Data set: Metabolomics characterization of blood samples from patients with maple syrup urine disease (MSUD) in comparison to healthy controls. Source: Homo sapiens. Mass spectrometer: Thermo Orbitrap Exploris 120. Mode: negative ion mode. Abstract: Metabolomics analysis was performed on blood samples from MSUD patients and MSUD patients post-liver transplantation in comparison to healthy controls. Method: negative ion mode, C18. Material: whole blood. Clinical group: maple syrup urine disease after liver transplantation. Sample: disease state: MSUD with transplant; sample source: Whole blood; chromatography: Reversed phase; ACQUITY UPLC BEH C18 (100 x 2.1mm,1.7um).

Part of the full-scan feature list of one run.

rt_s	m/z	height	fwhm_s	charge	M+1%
26	418.0298	1.0e5	2	-	-
26	290.9678	1.0e5	2	-	-
26	953.9561	1.0e5	2	-	-
26	148.9646	9.8e4	2	-	-
26	796.8702	8.8e4	2	-	-
26	418.9553	8.2e4	1	-	-
26	286.9094	7.6e4	2	-	-
26	626.9299	7.5e4	2	-	-
26	219.0147	7.2e4	2	-	-
26	242.9912	6.9e4	1	-	-
26	112.9372	5.1e5	1	-	-
26	184.9547	3.8e5	2	-	-
26	345.0028	3.6e5	3	-	-
26	686.9992	3.3e5	2	-	-
26	285.9107	2.7e5	1	-	-
26	211.0013	1.7e5	2	-	-
26	472.9741	1.2e5	2	-	-
26	360.9982	9.5e4	1	-	-
26	196.9762	7.8e4	1	-	-
26	292.9835	6.2e4	2	-	-
26	201.0710	6.0e4	2	-	-
26	275.0174	7.6e5	2	-	-
26	196.8854	3.6e5	2	-	-
26	631.0797	3.5e5	2	1	18
26	477.0765	2.0e5	2	-	-
26	393.0074	1.8e5	2	-	-
26	168.9813	1.6e5	2	-	-
26	374.9971	1.6e5	2	-	-
26	696.0112	1.6e5	2	-	-
26	697.0097	1.3e5	3	1	45
26	288.9873	1.2e5	1	-	-
26	298.9302	9.9e4	1	-	-
26	180.9000	9.7e4	1	-	-
26	604.0257	9.7e4	1	-	-
26	202.9495	8.8e4	2	-	-
26	237.0252	6.3e4	2	-	-
27	436.9561	5.5e5	2	-	-
27	232.9395	4.8e5	1	-	-
27	275.0885	3.4e5	2	-	-
27	247.0572	2.8e5	2	-	-
27	640.0919	2.2e5	2	1	65
27	320.9593	2.2e5	2	-	-
27	295.8937	1.7e5	1	-	-
27	372.9848	1.4e5	2	-	-
27	215.9368	1.4e5	2	-	-
27	389.9533	1.3e5	1	-	-
27	307.9396	1.2e5	1	-	-
27	639.0939	1.0e5	2	-	-
27	244.9395	9.8e4	2	-	-
27	426.9979	9.0e4	1	-	-
27	369.8760	8.6e4	1	-	-
27	526.9973	7.3e4	1	-	-
27	318.5118	4.8e5	2	2	30
27	369.8939	4.1e5	1	-	-
27	445.9683	3.6e5	2	1	43
27	287.9216	3.1e5	1	-	-
27	579.0273	2.4e5	2	-	-
27	147.9589	2.2e5	21	-	-
27	359.0401	2.0e5	2	-	-
27	524.9822	1.7e5	2	-	-
27	361.9220	1.5e5	2	-	-
27	494.9714	1.5e5	2	-	-
27	444.9705	1.4e5	2	-	-
27	482.9613	9.9e4	2	-	-
27	138.9707	8.6e4	2	-	-
27	436.0338	7.1e4	1	-	-
27	385.8712	4.0e5	1	-	-
27	284.9688	3.4e5	1	-	-
27	508.9869	3.3e5	1	-	-
27	479.9487	3.1e5	1	-	-
27	405.9482	3.1e5	2	-	-
27	98.9559	2.8e5	2	-	-
27	289.9956	2.1e5	2	-	-
27	452.9607	1.2e5	2	-	-
27	210.0285	1.0e5	2	-	-
27	579.1724	9.4e4	1	-	-
27	417.9482	7.5e4	1	-	-
27	447.0314	7.3e4	1	-	-
27	445.9777	7.4e5	1	-	-
27	356.9993	5.8e5	1	-	-
27	326.9795	5.1e5	1	-	-
27	444.9801	4.7e5	1	-	-
27	517.9990	3.9e5	2	-	-
27	423.0225	3.9e5	1	-	-
27	356.9905	3.8e5	2	-	-
27	331.9478	3.6e5	2	-	-
27	319.0437	2.6e5	1	-	-
27	638.0310	2.2e5	1	1	29
27	517.0012	2.1e5	1	-	-
27	343.9477	1.8e5	1	-	-
27	402.9950	1.7e5	2	-	-
27	289.0330	1.5e5	2	-	-
27	171.9106	1.3e5	2	-	-
27	422.0262	1.1e5	1	-	-
27	227.9368	1.0e5	1	-	-
27	551.1134	9.9e4	2	-	-
27	610.1128	9.7e4	1	-	-
27	359.0498	6.8e4	1	-	-
27	386.0335	6.5e4	1	-	-
28	112.9373	6.1e5	1	-	-
28	429.0206	5.2e5	1	-	-
28	233.0779	3.2e5	2	-	-
28	354.9836	3.1e5	2	-	-
28	244.0228	2.8e5	1	-	-
28	154.8687	2.5e5	1	-	-
28	437.0339	2.1e5	1	-	-
28	427.0073	2.0e5	2	-	-
28	284.9783	1.6e5	1	-	-
28	258.0385	1.2e5	1	-	-
28	98.9669	9.4e4	1	-	-
28	499.0283	9.2e4	2	-	-
28	352.9968	6.4e5	2	1	15
28	138.8901	6.0e5	1	-	-
28	175.0360	5.6e5	1	-	-
28	286.9340	5.5e5	1	-	-
28	161.0455	5.4e5	2	-	-
28	75.0087	4.3e5	1	-	-
28	343.9948	3.8e5	3	-	-
28	286.9267	3.7e5	1	-	-
28	230.0072	3.4e5	1	-	-
28	140.0118	3.4e5	1	-	-
28	360.9707	3.3e5	1	-	-
28	300.0490	3.0e5	2	-	-
28	197.8950	2.8e5	1	-	-
28	85.0295	2.8e5	2	-	-
28	209.0302	2.1e5	1	-	-
28	247.0936	2.1e5	1	-	-
28	163.0248	1.5e5	1	-	-
28	462.0683	1.3e5	1	-	-
28	176.0023	1.3e5	2	-	-
28	185.0567	1.2e5	1	-	-
28	72.9931	1.1e5	1	-	-
28	177.0405	7.4e5	2	-	-
28	369.9828	6.1e5	1	-	-
28	219.9784	5.6e5	1	-	-
28	102.0560	5.6e5	1	-	-
28	302.9080	5.0e5	1	-	-
28	368.9848	4.0e5	2	-	-
28	168.0278	3.6e5	1	-	-
28	217.0829	2.5e5	1	-	-
28	182.8345	7.7e5	1	-	-
28	241.9604	4.5e5	1	-	-
28	253.0233	4.2e5	1	-	-
28	206.0015	4.0e5	1	-	-
28	384.9592	3.2e5	2	-	-
29	112.8971	6.6e5	1	-	-
29	442.9165	5.0e5	1	-	-
29	482.9018	3.9e5	1	-	-
29	290.8793	7.6e5	1	-	-
29	364.8118	7.1e5	1	-	-
29	274.9053	6.5e5	1	-	-
29	354.9112	5.7e5	1	-	-
29	306.8533	5.6e5	1	-	-
29	426.9400	5.1e5	2	-	-
29	120.9278	5.1e5	1	-	-
29	452.8884	5.0e5	1	-	-
29	266.8347	4.9e5	1	-	-
29	410.9649	3.8e5	2	-	-
29	356.8696	3.5e5	1	-	-
29	181.9660	3.4e5	1	-	-
29	372.8434	3.2e5	1	-	-
29	274.8664	3.2e5	1	-	-
29	374.8409	3.0e5	1	-	-
29	282.9757	2.8e5	1	-	-
29	197.9400	1.9e5	1	-	-
29	298.9498	7.3e5	1	-	-
29	298.9109	7.1e5	1	-	-
29	426.8775	6.9e5	1	-	-
29	408.9676	6.5e5	2	-	-
29	330.8981	6.4e5	1	-	-
29	510.8780	6.3e5	1	-	-
29	396.8879	6.1e5	1	-	-
29	213.0493	5.7e5	1	-	-
29	282.9370	5.5e5	1	-	-
29	470.8596	5.4e5	1	-	-
29	592.8814	5.2e5	1	-	-
29	568.8365	5.1e5	1	-	-
29	428.8751	5.0e5	1	-	-
29	486.8335	4.9e5	1	-	-
29	380.9529	4.9e5	1	-	-
29	460.9588	4.8e5	1	-	-
29	506.9453	4.7e5	1	-	-
29	478.8911	4.5e5	1	-	-
29	470.9880	4.5e5	1	-	-
29	478.9301	4.4e5	1	-	-
29	576.8681	4.4e5	1	-	-
29	522.9197	4.2e5	1	-	-
29	552.8626	4.1e5	1	-	-
29	494.8651	4.0e5	1	-	-
29	398.8852	3.9e5	1	-	-
29	576.9071	3.9e5	1	-	-
29	584.8107	3.5e5	1	-	-
29	404.8303	3.4e5	1	-	-
29	558.9359	3.3e5	1	-	-
29	462.9172	3.3e5	1	-	-
29	382.9114	3.3e5	1	-	-
29	582.8129	3.3e5	1	-	-
29	314.8849	3.1e5	1	-	-
29	404.9980	3.0e5	1	-	-
29	508.9415	3.0e5	1	-	-
29	221.9844	3.0e5	1	-	-
29	172.0017	2.9e5	1	-	-
29	664.8162	2.9e5	1	-	-
29	490.9704	2.9e5	1	-	-
29	524.9173	2.7e5	1	-	-
29	412.8619	2.3e5	1	-	-
29	450.9452	2.1e5	1	-	-
30	486.9618	7.6e5	1	-	-
30	434.9701	7.1e5	1	-	-
30	612.9919	6.9e5	1	-	-
30	128.9595	6.4e5	2	-	-
30	518.9094	6.2e5	1	-	-
30	186.0174	5.9e5	1	-	-
30	381.0055	5.7e5	1	-	-
30	436.9063	5.5e5	1	-	-
30	600.9132	5.4e5	1	-	-
30	354.9430	5.1e5	1	-	-
30	534.9228	5.0e5	1	-	-
30	606.8577	4.7e5	1	-	-
30	240.9921	4.2e5	1	-	-
30	148.9801	4.0e5	1	-	-
30	548.8991	3.9e5	1	-	-
30	452.9200	3.7e5	1	-	-
30	365.0316	3.6e5	1	-	-
30	396.9794	3.6e5	1	-	-
30	478.9827	3.4e5	1	-	-
30	203.0204	3.4e5	1	-	-
30	463.0089	3.4e5	1	-	-
30	292.9658	3.3e5	1	-	-
30	218.9945	3.1e5	2	-	-
30	324.9536	2.9e5	1	-	-
30	214.0486	2.6e5	1	-	-
30	588.9482	2.5e5	1	-	-
30	308.9398	2.5e5	1	-	-
30	232.9207	2.1e5	2	-	-
30	256.9660	2.0e5	2	-	-
30	316.8823	1.9e5	1	-	-
30	284.9869	1.4e5	1	-	-
30	216.0280	6.0e5	1	-	-
30	230.0646	3.6e5	2	-	-
30	231.0360	3.0e5	1	-	-
30	87.0087	6.4e5	1	-	-
30	725.0121	5.6e5	1	-	-
30	324.0467	5.6e5	1	-	-
30	693.0645	5.2e5	1	-	-
30	655.1091	4.3e5	1	-	-
30	531.0725	4.1e5	1	-	-
30	515.0984	3.2e5	1	-	-
30	241.0929	1.4e5	1	-	-
30	359.1196	7.1e5	1	-	-
30	435.0313	6.9e5	1	-	-
30	271.1035	4.5e5	1	-	-
30	306.0664	4.5e5	1	-	-
30	277.0331	4.4e5	1	-	-
30	325.1254	3.9e5	1	-	-
30	240.9522	3.9e5	2	-	-
30	230.9234	3.8e5	2	-	-
30	131.0826	3.4e5	2	-	-
30	85.0295	3.0e5	2	-	-
30	125.0244	2.9e5	1	-	-
30	268.1038	2.9e5	1	-	-
30	604.0701	2.9e5	1	-	-
30	219.0340	1.9e5	3	-	-
30	375.0102	1.8e5	1	-	-
30	284.0988	1.3e5	1	-	-
30	73.0295	1.3e5	2	-	-
30	324.8898	1.2e5	1	-	-
31	220.1191	2.6e5	1	-	-
31	75.0088	2.3e5	1	-	-
31	566.0205	2.3e5	1	-	-
31	173.1044	1.4e5	1	-	-
31	325.1618	1.3e5	1	-	-
31	153.0169	1.2e5	1	-	-
31	483.9338	1.1e5	2	-	-
31	285.9895	4.7e5	1	-	-
31	287.0522	2.4e5	1	-	-
31	310.1144	6.8e5	1	-	-
31	169.0118	4.3e5	1	-	-
31	66.0098	2.2e5	6	-	-
31	367.1054	1.9e5	1	-	-
31	184.9858	1.9e5	2	-	-
31	277.0737	1.8e5	1	-	-
31	210.0383	5.3e5	1	-	-
31	543.9445	4.7e5	2	-	-
31	280.4505	4.5e5	1	-	-
31	185.9939	3.5e5	1	-	-
31	226.0123	3.5e5	1	-	-
31	540.9313	3.0e5	1	-	-
31	564.9759	3.0e5	1	-	-
31	349.1252	2.4e5	1	-	-
31	281.4482	1.6e5	1	-	-
31	565.9258	1.0e5	1	-	-
31	352.9969	8.7e4	1	-	-
32	422.9696	6.3e5	1	-	-
32	348.0369	6.2e5	1	-	-
32	168.0181	5.1e5	1	-	-
32	742.0685	5.0e5	1	-	-
32	451.0253	4.4e5	1	-	-
32	188.0208	4.4e5	1	-	-
32	444.9516	4.3e5	1	-	-
32	426.9805	4.1e5	2	-	-
32	482.1021	3.9e5	1	-	-
32	460.9257	3.9e5	1	-	-
32	406.9955	3.3e5	1	-	-
32	236.0653	3.1e5	1	-	-
32	527.9706	3.1e5	1	-	-
32	249.0242	2.9e5	1	-	-
32	155.0462	2.8e5	1	-	-
32	212.0209	2.3e5	1	-	-
32	387.1143	2.3e5	1	-	-
32	78.9585	2.2e5	2	-	-
32	227.9948	1.7e5	1	-	-
32	261.9846	8.7e4	2	-	-
32	275.0540	7.2e5	1	-	-
32	503.1621	6.9e5	1	-	-
32	196.0591	6.8e5	1	-	-
32	203.9948	5.9e5	1	-	-
32	212.0331	5.5e5	1	-	-
32	401.9912	5.3e5	1	-	-
32	189.0405	4.9e5	1	-	-
32	401.1301	4.8e5	1	-	-
32	136.8917	4.5e5	1	-	-
32	160.0615	4.2e5	1	-	-
32	596.0205	3.8e5	1	-	-
32	587.9794	3.5e5	1	-	-
32	417.9650	3.4e5	1	-	-
32	429.0305	3.1e5	1	-	-
32	235.9737	2.9e5	1	-	-
32	561.9552	2.8e5	1	-	-
32	277.0510	2.6e5	1	-	-
32	549.1679	2.4e5	1	-	-
32	221.0667	2.4e5	2	-	-
32	272.0888	2.4e5	1	-	-
32	187.9893	2.3e5	1	-	-
32	625.9352	2.3e5	2	-	-
32	172.0147	2.3e5	1	-	-
32	133.0143	2.2e5	1	-	-
32	293.4860	2.1e5	2	-	-
32	222.1347	1.0e5	1	-	-
32	134.0473	9.3e4	2	-	-
32	136.0269	8.8e4	3	-	-
32	178.0180	7.6e5	1	-	-
32	299.0025	7.3e5	2	-	-
32	130.0510	7.2e5	1	-	-
32	419.9884	7.0e5	1	-	-
32	218.0332	5.6e5	7	-	-
32	404.0144	5.2e5	1	-	-
32	217.0484	4.5e5	7	-	-
32	499.9551	4.1e5	1	-	-
32	163.0612	3.8e5	1	-	-
32	545.9811	3.4e5	1	-	-
32	185.0223	3.3e5	1	-	-
32	521.9369	3.1e5	1	-	-
32	217.0366	3.1e5	8	-	-
32	220.0827	3.0e5	3	-	-
32	537.9109	3.0e5	1	-	-
32	209.0667	2.7e5	1	-	-
32	159.9393	2.4e5	2	-	-
32	222.0984	1.9e5	1	-	-
32	258.9838	1.7e5	5	-	-
32	117.9287	1.5e5	1	-	-
32	162.9655	1.5e5	1	-	-
32	171.0775	1.4e5	1	-	-
32	154.9338	1.3e5	4	-	-
32	213.0172	1.3e5	2	-	-
32	172.9942	1.2e5	3	-	-
32	145.0507	1.2e5	2	-	-
32	285.0262	1.2e5	4	-	-
32	118.0159	1.1e5	8	-	-
32	217.0031	4.3e5	8	-	-
32	178.9782	4.2e5	2	-	-
32	734.7787	2.0e5	1	-	-
32	152.9366	1.7e5	4	-	-
32	478.9826	1.2e5	1	-	-
32	202.9874	9.0e4	3	-	-
32	463.0090	8.9e4	1	-	-
33	253.0929	4.5e5	3	-	-
33	433.0118	1.3e5	4	-	-
33	294.1195	1.1e5	2	-	-
33	281.0361	1.1e5	1	-	-
33	279.0390	3.5e5	2	-	-
33	184.0592	2.8e5	2	-	-
33	200.0331	2.4e5	2	-	-
33	176.0274	2.0e5	2	-	-
33	238.0391	1.6e5	8	-	-
33	274.9581	1.3e5	5	-	-
33	208.9638	1.2e5	3	-	-
33	174.0303	5.6e5	2	-	-
33	190.0043	4.8e5	2	-	-
33	333.0941	2.9e5	2	-	-
33	360.1301	2.7e5	2	-	-
33	228.0853	2.6e5	2	-	-
33	278.0437	2.5e5	2	-	-
33	181.0507	2.3e5	2	-	-
33	262.0697	2.2e5	2	-	-
33	192.9898	1.8e5	2	-	-
33	238.0253	1.8e5	1	-	-
33	253.9992	1.7e5	2	-	-
33	91.0286	1.7e5	5	-	-
33	424.9424	1.4e5	4	-	-
